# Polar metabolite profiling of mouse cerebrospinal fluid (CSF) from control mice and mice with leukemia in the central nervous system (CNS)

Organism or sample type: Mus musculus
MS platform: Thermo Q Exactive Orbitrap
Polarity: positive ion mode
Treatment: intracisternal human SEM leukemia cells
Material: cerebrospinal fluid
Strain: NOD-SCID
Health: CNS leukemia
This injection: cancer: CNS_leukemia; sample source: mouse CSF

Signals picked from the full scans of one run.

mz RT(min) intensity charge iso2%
143.072 4.42 4.1e5 - -
294.112 4.42 3.2e5 - -
204.058 4.42 2.3e5 - -
271.128 4.42 2.1e5 - -
399.082 4.42 2.0e5 - -
108.044 4.42 1.9e5 - -
591.055 4.42 1.9e5 - -
328.113 4.42 1.8e5 - -
210.087 4.42 1.6e5 - -
151.050 4.42 1.5e5 - -
311.086 4.42 1.4e5 - -
232.117 4.42 1.4e5 - -
317.134 4.42 1.4e5 - -
386.107 4.42 1.3e5 - -
308.097 4.42 1.3e5 - -
107.060 4.45 2.0e6 1 -
144.078 4.45 1.7e6 - -
295.109 4.45 1.5e6 - -
187.071 4.45 1.2e6 - -
303.070 4.45 6.5e5 - -
184.108 4.45 6.0e5 - -
164.091 4.45 4.8e5 - -
219.141 4.45 4.6e5 - -
284.075 4.45 4.5e5 - -
444.031 4.45 3.1e5 - -
152.056 4.45 2.9e5 - -
378.074 4.45 1.8e5 - -
280.102 4.45 1.5e5 - -
266.086 4.45 1.4e5 - -
143.077 4.48 1.2e6 - -
245.076 4.48 5.0e5 - -
288.126 4.48 4.8e5 - -
284.123 4.48 1.7e5 - -
459.974 4.48 1.6e5 - -
115.086 4.50 5.1e5 - -
257.058 4.50 3.1e5 - -
122.060 4.50 2.7e5 - -
843.945 4.50 2.3e5 - -
208.108 4.50 1.7e5 - -
210.196 4.50 1.4e5 - -
180.077 4.50 1.3e5 - -
156.102 4.50 1.3e5 - -
143.090 4.53 3.7e5 - -
114.061 4.53 2.6e5 - -
222.148 4.53 2.3e5 - -
356.096 4.53 1.8e5 - -
412.936 4.53 1.2e5 - -
166.072 4.56 2.0e6 1 -
243.049 4.56 9.4e5 - -
221.121 4.56 6.0e5 - -
115.063 4.56 4.9e5 - -
226.158 4.56 3.4e5 - -
299.104 4.56 2.8e5 - -
168.174 4.56 2.4e5 - -
137.046 4.56 1.9e5 - -
125.075 4.56 1.8e5 - -
224.055 4.58 1.0e6 1 -
210.133 4.58 7.0e5 - -
133.076 4.58 2.6e5 - -
113.023 4.58 1.6e5 - -
114.098 4.58 1.3e5 - -
124.075 4.61 1.6e5 - -
141.138 4.61 1.2e5 - -
158.081 4.63 9.9e5 - -
128.034 4.63 9.0e5 - -
258.169 4.63 7.5e5 - -
299.123 4.63 3.6e5 - -
188.111 4.63 2.4e5 - -
257.185 4.63 2.2e5 - -
112.058 4.63 1.3e5 - -
164.082 4.66 6.3e5 - -
236.164 4.66 2.2e5 - -
119.060 4.66 1.6e5 - -
227.113 4.66 1.3e5 - -
272.076 4.69 5.9e5 - -
491.982 4.69 3.7e5 - -
233.091 4.69 3.0e5 - -
140.143 4.69 2.8e5 - -
413.098 4.69 2.1e5 - -
295.120 4.69 2.0e5 - -
305.086 4.69 1.9e5 - -
126.068 4.69 1.9e5 - -
411.943 4.69 1.8e5 - -
208.060 4.69 1.4e5 - -
118.082 4.69 1.4e5 - -
213.106 4.69 1.3e5 - -
278.086 4.71 2.3e6 1 -
157.060 4.71 1.8e6 1 -
242.157 4.71 2.7e5 - -
178.071 4.71 2.6e5 - -
325.102 4.71 1.7e5 - -
814.973 4.71 1.6e5 - -
242.113 4.71 1.4e5 - -
186.088 4.74 1.8e5 - -
193.083 4.74 1.4e5 - -
139.058 4.74 1.2e5 - -
199.071 4.77 6.6e5 - -
299.086 4.77 2.0e5 - -
197.055 4.77 2.0e5 - -
122.081 4.79 2.4e6 1 -
